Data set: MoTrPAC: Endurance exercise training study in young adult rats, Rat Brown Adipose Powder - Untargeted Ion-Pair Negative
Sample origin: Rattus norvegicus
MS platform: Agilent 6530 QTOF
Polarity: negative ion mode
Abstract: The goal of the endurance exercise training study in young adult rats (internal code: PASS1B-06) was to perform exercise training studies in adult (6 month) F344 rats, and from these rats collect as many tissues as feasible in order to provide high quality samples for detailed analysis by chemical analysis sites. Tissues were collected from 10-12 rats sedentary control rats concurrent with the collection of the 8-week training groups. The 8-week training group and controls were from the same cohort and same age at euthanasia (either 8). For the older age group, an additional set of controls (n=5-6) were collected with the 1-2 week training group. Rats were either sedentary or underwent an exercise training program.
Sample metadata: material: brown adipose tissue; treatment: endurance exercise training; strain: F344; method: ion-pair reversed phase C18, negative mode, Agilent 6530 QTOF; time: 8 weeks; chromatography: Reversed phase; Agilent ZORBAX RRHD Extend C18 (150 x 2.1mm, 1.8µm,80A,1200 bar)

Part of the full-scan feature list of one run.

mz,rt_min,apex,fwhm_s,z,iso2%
494.929,7.68,2.0e3,8,-,-
582.962,7.68,2.0e3,10,-,-
580.987,7.70,5.0e3,34,-,-
347.013,7.70,4.6e3,11,-,-
483.964,7.70,3.4e3,19,-,-
540.972,7.70,3.2e3,13,1,-
501.959,7.70,3.1e3,17,-,-
472.146,7.70,3.0e3,13,-,-
538.998,7.70,2.8e3,32,-,-
215.185,7.70,2.7e3,18,-,-
460.191,7.70,2.5e3,14,-,-
401.955,7.70,1.9e3,7,-,-
640.953,7.70,1.8e3,19,-,-
133.924,7.70,1.8e3,33,-,-
511.019,7.71,3.6e3,13,-,-
536.177,7.71,3.5e3,13,-,-
378.188,7.71,3.4e3,14,-,-
562.985,7.71,3.2e3,12,-,-
382.013,7.71,2.8e3,35,-,-
457.149,7.71,2.6e3,13,-,-
627.016,7.71,2.3e3,16,-,-
352.950,7.71,2.2e3,13,-,-
589.977,7.71,2.1e3,33,-,-
638.972,7.71,1.8e3,12,-,-
374.927,7.71,1.8e3,10,-,-
583.964,7.71,1.8e3,11,-,-
454.174,7.73,5.4e3,14,1,-
390.001,7.73,3.5e3,34,-,-
429.015,7.73,2.9e3,16,-,-
472.003,7.73,2.2e3,17,-,-
443.942,7.73,2.1e3,23,-,-
325.016,7.73,2.1e3,11,-,-
524.977,7.73,1.9e3,11,-,-
343.998,7.75,2.2e3,9,-,-
558.965,7.75,2.1e3,6,-,-
103.041,7.75,2.1e3,24,-,-
375.146,7.75,2.0e3,15,-,-
534.928,7.75,1.8e3,18,-,-
259.022,7.76,3.4e3,14,-,-
363.006,7.76,2.0e3,13,-,-
383.985,7.78,4.2e3,19,-,-
237.952,7.78,4.1e3,37,-,-
401.960,7.78,2.4e3,17,-,-
319.955,7.78,2.3e3,25,-,-
279.916,7.78,2.0e3,11,-,-
477.951,7.80,1.8e3,9,-,-
168.991,7.81,3.2e3,7,-,-
96.970,7.83,4.0e3,11,-,-
253.969,7.83,3.0e3,8,-,-
200.955,7.83,2.4e3,9,-,-
82.955,7.85,3.2e3,4,-,-
124.985,7.85,2.3e3,14,-,-
427.014,7.88,6.2e3,6,1,-
515.008,7.88,4.4e3,7,1,-
161.914,7.88,2.9e3,11,-,-
861.024,7.88,1.8e3,5,-,-
422.954,7.89,7.9e3,7,-,-
420.998,7.89,7.8e3,8,1,-
993.083,7.89,7.5e3,5,1,-
492.984,7.89,7.3e3,8,-,-
405.031,7.89,6.7e3,7,1,-
754.024,7.89,6.0e3,6,1,-
429.989,7.89,4.7e3,7,-,-
423.970,7.89,4.5e3,7,-,-
503.000,7.89,4.0e3,6,-,-
386.025,7.89,3.8e3,8,-,-
505.976,7.89,3.2e3,8,-,-
524.983,7.89,2.8e3,4,-,-
748.007,7.89,2.7e3,7,1,-
481.015,7.89,2.6e3,7,-,-
514.966,7.89,2.4e3,6,-,-
509.015,7.89,2.3e3,8,-,-
302.003,7.89,2.1e3,5,-,-
691.029,7.89,2.1e3,5,-,-
1009.048,7.89,2.0e3,5,-,-
571.945,7.89,1.9e3,7,-,-
971.100,7.91,6.7e3,5,1,-
486.967,7.91,4.4e3,8,1,-
1015.065,7.91,4.4e3,5,1,-
577.961,7.91,3.5e3,6,-,-
438.970,7.91,2.7e3,7,-,-
662.941,7.91,2.4e3,7,-,-
832.984,7.91,1.9e3,6,-,-
441.949,7.91,1.8e3,7,-,-
243.900,7.94,2.0e3,10,-,-
510.942,8.01,2.7e3,6,-,-
817.000,8.03,6.1e3,4,1,18
733.032,8.03,4.9e3,4,-,-
832.009,8.03,2.9e3,4,-,-
516.996,8.06,2.8e3,14,-,-
532.007,8.08,2.4e3,10,-,-
222.952,8.11,3.1e3,29,-,-
326.194,8.11,2.0e3,16,-,-
299.006,8.13,3.7e3,26,1,-
465.987,8.13,2.0e3,24,-,-
161.914,8.16,4.0e3,16,-,-
374.993,8.16,2.1e3,27,-,-
381.009,8.19,3.3e3,26,-,-
1037.930,8.19,2.9e3,4,-,-
955.972,8.19,2.7e3,3,-,-
1064.991,8.19,1.9e3,4,-,-
383.984,8.21,2.9e3,27,-,-
143.991,8.23,4.9e3,24,-,-
214.182,8.23,4.7e3,17,-,-
234.976,8.23,3.1e3,27,-,-
301.981,8.28,2.6e3,27,-,-
401.899,8.31,2.2e3,21,-,-
237.951,8.31,2.0e3,27,-,-
565.838,8.31,1.9e3,21,-,-
463.014,8.31,1.9e3,9,-,-
225.927,8.33,5.5e3,27,-,-
243.900,8.33,2.6e3,25,-,-
358.199,8.36,2.4e3,14,-,-
486.876,8.36,2.1e3,21,-,-
395.882,8.36,1.9e3,12,-,-
316.921,8.38,1.8e3,21,-,-
335.065,8.44,6.2e3,6,1,-
219.978,8.44,5.3e3,26,-,-
420.042,8.44,1.9e3,4,-,-
321.049,8.48,2.0e3,7,-,-
682.127,8.49,3.9e3,5,-,-
680.113,8.49,2.5e3,5,-,-
132.924,8.49,1.9e3,29,-,-
360.073,8.51,3.2e3,8,-,-
730.120,8.51,3.2e3,8,-,-
535.020,8.51,2.4e3,10,-,-
1027.176,8.51,2.3e3,6,-,-
586.049,8.51,2.1e3,10,-,-
1029.189,8.51,2.0e3,5,-,-
812.037,8.51,1.8e3,9,-,-
513.037,8.53,6.1e3,10,1,-
368.038,8.53,5.7e3,9,1,-
1169.122,8.53,5.6e3,9,1,16
461.997,8.53,5.5e3,8,-,-
509.995,8.53,5.1e3,13,-,-
1096.103,8.53,4.6e3,7,1,65
707.137,8.53,4.6e3,6,-,-
1077.181,8.53,4.6e3,6,-,-
507.020,8.53,4.4e3,10,1,-
737.086,8.53,3.6e3,8,1,-
530.958,8.53,3.1e3,11,-,-
1100.119,8.53,2.9e3,8,1,32
464.975,8.53,2.8e3,10,-,-
211.002,8.53,2.8e3,7,-,-
453.016,8.53,2.6e3,10,-,-
1054.200,8.53,2.3e3,6,-,-
885.623,8.53,2.2e3,6,-,-
731.084,8.53,2.2e3,11,1,-
670.093,8.53,1.8e3,8,-,-
793.046,8.54,6.7e3,6,-,-
791.087,8.54,6.6e3,7,1,-
587.150,8.54,5.9e3,5,1,-
1163.103,8.54,5.7e3,8,1,-
709.128,8.54,5.7e3,5,1,-
443.987,8.54,5.6e3,6,-,-
78.960,8.54,4.9e3,7,-,-
437.215,8.54,4.8e3,5,1,-
1062.666,8.54,4.7e3,6,1,-
815.027,8.54,3.9e3,9,-,-
813.072,8.54,3.5e3,8,1,-
1073.157,8.54,3.5e3,6,2,-
1140.107,8.54,3.2e3,6,1,40
1070.152,8.54,2.9e3,5,2,-
888.632,8.54,2.5e3,6,2,-
896.618,8.54,2.3e3,6,2,-
1118.085,8.54,1.9e3,6,1,75
1059.157,8.54,1.9e3,6,2,-
303.082,8.56,8.3e3,6,1,-
504.045,8.56,7.9e3,9,1,-
510.061,8.56,7.5e3,9,-,-
450.041,8.56,4.8e3,11,1,-
300.107,8.56,4.7e3,7,-,-
526.028,8.56,4.4e3,9,1,-
816.041,8.56,3.6e3,9,1,-
1081.141,8.56,2.8e3,6,1,-
463.993,8.56,2.7e3,5,-,-
1162.089,8.56,2.7e3,7,-,-
96.970,8.56,2.3e3,8,-,-
1184.074,8.56,1.9e3,8,1,58
879.040,8.58,4.1e3,10,1,-
737.081,8.58,3.4e3,10,1,-
529.003,8.58,2.8e3,10,1,-
325.108,8.58,2.5e3,5,-,-
485.975,8.58,2.0e3,7,-,-
885.056,8.59,5.5e3,10,1,-
438.126,8.59,4.0e3,5,1,-
970.035,8.59,2.7e3,11,-,-
532.044,8.59,2.5e3,10,-,-
608.030,8.59,1.8e3,10,-,-
130.945,8.61,6.2e3,25,-,-
1011.309,8.61,3.5e3,14,-,-
594.972,8.63,2.8e3,18,1,-
656.176,8.63,2.4e3,5,1,-
394.091,8.64,5.4e3,5,1,15
600.990,8.64,4.1e3,13,-,-
116.929,8.64,3.7e3,14,-,-
115.921,8.64,2.9e3,17,-,-
161.914,8.66,5.6e3,27,1,-
679.950,8.66,2.0e3,19,-,-
685.966,8.68,2.8e3,15,-,-
222.952,8.78,3.3e3,24,-,-
381.009,8.81,2.9e3,25,-,-
143.992,8.83,4.1e3,26,-,-
280.159,8.88,3.4e3,26,-,-
401.898,8.89,3.0e3,10,-,-
219.978,8.91,5.7e3,27,-,-
231.944,8.91,1.9e3,26,-,-
225.927,8.94,5.8e3,22,-,-
571.855,8.94,2.0e3,18,-,-
141.017,8.96,3.0e3,26,-,-
245.035,8.96,2.5e3,16,-,-
650.815,8.96,1.9e3,19,-,-
656.831,8.96,1.9e3,15,-,-
565.837,8.96,1.8e3,21,-,-
328.045,8.98,6.5e3,5,-,-
243.900,8.98,2.7e3,23,-,-
486.876,8.98,2.0e3,18,-,-
480.858,8.99,1.9e3,19,-,-
582.192,9.01,2.4e3,6,-,-
248.009,9.01,2.0e3,12,-,-
734.069,9.03,4.5e3,11,1,-
1002.173,9.03,1.9e3,11,-,-
959.207,9.04,5.2e3,10,1,37
980.190,9.04,4.9e3,10,1,-
844.360,9.04,3.1e3,7,1,-
671.075,9.04,3.1e3,8,1,-
756.052,9.04,2.7e3,12,-,-
305.069,9.04,2.7e3,7,2,-
939.205,9.04,2.3e3,6,2,-
733.053,9.04,2.2e3,9,-,-
847.045,9.04,2.1e3,11,1,-
667.065,9.08,6.3e3,8,1,49
677.090,9.08,2.9e3,11,1,-
928.211,9.08,2.1e3,5,2,-
740.086,9.09,4.2e3,12,1,21
1007.242,9.11,2.8e3,5,1,-
1029.223,9.11,2.7e3,4,1,-
762.068,9.11,2.3e3,11,-,-
1194.786,9.11,2.0e3,4,-,-
683.109,9.11,1.8e3,7,-,-
731.101,9.11,1.8e3,10,-,-
1166.275,9.13,4.9e3,5,1,40
1188.258,9.13,3.2e3,6,1,43
417.070,9.13,1.9e3,4,-,-
576.105,9.14,6.3e3,6,1,-
641.155,9.14,3.4e3,7,-,-
485.103,9.14,3.2e3,6,-,-
201.997,9.16,3.1e3,7,-,-
223.979,9.18,3.0e3,7,-,-
342.006,9.18,3.0e3,5,-,-
214.988,9.18,2.8e3,6,-,-
279.010,9.18,2.4e3,5,-,-
272.994,9.18,2.3e3,4,-,-
217.962,9.18,2.1e3,7,-,-
221.004,9.19,2.3e3,7,-,-
338.066,9.21,2.2e3,7,-,-
629.136,9.23,8.4e3,6,1,-
304.061,9.23,8.0e3,5,-,-
536.069,9.23,4.4e3,6,1,-
844.164,9.23,4.1e3,6,1,-
822.180,9.24,5.4e3,6,1,-
78.960,9.24,5.0e3,7,-,-
210.029,9.24,4.6e3,5,-,-
564.064,9.24,3.4e3,5,-,-
557.093,9.24,3.1e3,7,-,-
443.047,9.24,2.7e3,5,-,-
341.085,9.24,2.6e3,5,-,-
632.098,9.24,2.1e3,5,-,-
421.064,9.26,5.8e3,5,1,-
654.083,9.26,2.0e3,4,-,-
163.937,9.26,1.9e3,6,-,-
399.047,9.28,4.5e3,6,1,-
381.010,9.28,1.9e3,11,-,-
846.159,9.29,2.8e3,5,1,-
824.177,9.29,2.0e3,6,-,-
783.094,9.31,3.1e3,5,-,-
225.927,9.33,3.7e3,9,-,-
219.978,9.33,2.8e3,35,-,-
720.100,9.33,2.0e3,5,-,-
805.077,9.33,1.9e3,6,-,-
626.052,9.34,2.9e3,6,-,-
689.049,9.36,5.1e3,5,-,-
665.098,9.36,4.8e3,5,1,25
756.986,9.36,2.7e3,6,1,-
1170.122,9.36,2.4e3,4,-,-
841.961,9.36,2.2e3,6,-,-
1192.105,9.36,2.1e3,5,1,-
672.007,9.38,7.3e3,6,-,-
1131.102,9.38,4.5e3,5,1,-
1153.085,9.38,4.3e3,4,1,23
665.990,9.38,3.2e3,6,-,-
622.069,9.38,3.0e3,6,1,-
650.031,9.38,3.0e3,7,1,-
1175.068,9.38,1.9e3,5,-,-
729.002,9.39,1.9e3,8,-,-
704.042,9.41,4.3e3,5,-,-
710.059,9.41,4.2e3,6,-,-
706.001,9.41,3.6e3,6,-,-
791.994,9.41,3.4e3,8,1,-
644.030,9.41,2.6e3,5,1,-
839.091,9.41,1.9e3,8,-,-
798.012,9.43,8.5e3,7,1,13
882.989,9.43,4.3e3,8,1,18
924.266,9.43,2.9e3,9,1,25
953.136,9.43,2.5e3,6,-,-
726.030,9.43,2.4e3,8,-,-
975.119,9.43,2.4e3,8,1,-
727.982,9.43,2.1e3,6,-,-
839.287,9.43,2.1e3,7,1,-
876.972,9.43,2.1e3,7,-,-
942.590,9.43,2.0e3,5,-,-
967.965,9.44,3.0e3,8,1,24
1142.118,9.44,2.5e3,5,1,-
463.089,9.46,2.8e3,6,1,-
1164.101,9.46,2.7e3,5,-,-
174.041,9.47,5.1e3,5,-,-
259.018,9.47,4.8e3,5,-,-
408.016,9.47,2.2e3,5,-,-
620.014,9.47,2.1e3,6,-,-
115.920,9.52,2.6e3,4,-,-
698.121,9.52,2.5e3,6,1,-
354.044,9.52,2.1e3,8,-,-
272.088,9.52,1.9e3,8,-,-
673.053,9.54,3.9e3,6,1,-
486.876,9.54,2.5e3,20,-,-
695.033,9.54,1.8e3,6,-,-
161.914,9.56,4.4e3,13,-,-
231.943,9.56,2.6e3,12,-,-
467.091,9.56,2.1e3,6,-,-
656.831,9.56,2.1e3,11,-,-
401.898,9.57,2.8e3,9,-,-
225.927,9.59,3.7e3,23,-,-
571.854,9.59,2.7e3,19,-,-
703.062,9.59,1.9e3,4,-,-
404.149,9.62,2.1e3,5,-,-
749.191,9.62,2.0e3,6,1,-
919.956,9.64,3.1e3,7,1,-
876.256,9.64,1.9e3,7,1,-
927.108,9.64,1.8e3,6,-,-
750.002,9.66,7.8e3,7,1,9
834.978,9.66,4.8e3,7,1,-
1183.081,9.66,4.1e3,5,1,23
659.008,9.66,4.0e3,5,-,-
743.985,9.66,2.6e3,6,-,-
662.050,9.66,2.3e3,5,-,-
828.963,9.66,2.1e3,9,-,-
590.091,9.67,6.8e3,9,1,-
788.068,9.67,5.7e3,5,1,-
682.129,9.67,4.9e3,13,1,-
382.101,9.67,2.7e3,5,-,-
810.049,9.67,2.5e3,5,1,-
905.127,9.67,2.1e3,5,-,-
832.032,9.69,2.0e3,4,-,-
442.017,9.72,7.1e3,7,1,-
160.044,9.72,5.9e3,4,-,-
245.023,9.72,3.9e3,5,-,-
962.066,9.72,1.8e3,5,1,-
487.974,9.74,3.0e3,7,-,-
59.015,9.76,7.4e3,8,-,-
375.225,9.76,1.9e3,8,-,-
369.277,9.77,5.2e3,7,1,-
137.039,9.77,5.0e3,5,-,-
219.042,9.77,1.9e3,4,-,-
827.046,9.79,7.7e3,5,1,-
764.053,9.79,4.2e3,4,-,-
442.066,9.79,2.8e3,5,-,-
849.028,9.79,2.6e3,5,-,-
379.071,9.79,1.8e3,8,-,-
697.148,9.79,1.8e3,12,-,-
620.022,9.81,7.4e3,5,1,-
862.019,9.81,6.3e3,5,1,-
193.172,9.81,2.4e3,20,-,-
119.036,9.81,2.3e3,7,-,-
455.057,9.82,4.0e3,5,1,-
959.986,9.82,3.9e3,4,1,-
457.015,9.82,3.2e3,5,-,-
938.001,9.82,2.5e3,4,-,-
882.034,9.84,8.3e3,5,1,-
194.928,9.84,4.6e3,4,-,-
806.049,9.86,7.9e3,5,1,-
696.144,9.86,5.8e3,12,-,-
904.016,9.86,4.9e3,5,-,-
424.126,9.86,3.9e3,5,-,-
925.998,9.86,2.9e3,4,-,-
800.034,9.86,2.2e3,5,-,-
361.130,9.86,2.0e3,4,-,-
749.096,9.87,3.8e3,6,1,-
891.026,9.87,3.8e3,5,1,-
768.104,9.87,3.6e3,5,1,-
850.036,9.87,1.9e3,8,-,-
662.102,9.89,6.1e3,7,1,-
725.097,9.89,5.0e3,6,1,-
856.054,9.89,4.6e3,6,1,-
765.061,9.89,4.6e3,7,1,-
540.054,9.89,3.6e3,7,-,-
1026.093,9.91,2.0e3,5,-,-
338.988,9.91,1.8e3,7,-,-
1135.109,9.92,7.7e3,5,1,14
523.990,9.92,3.3e3,7,1,-
1157.094,9.92,3.1e3,4,1,-
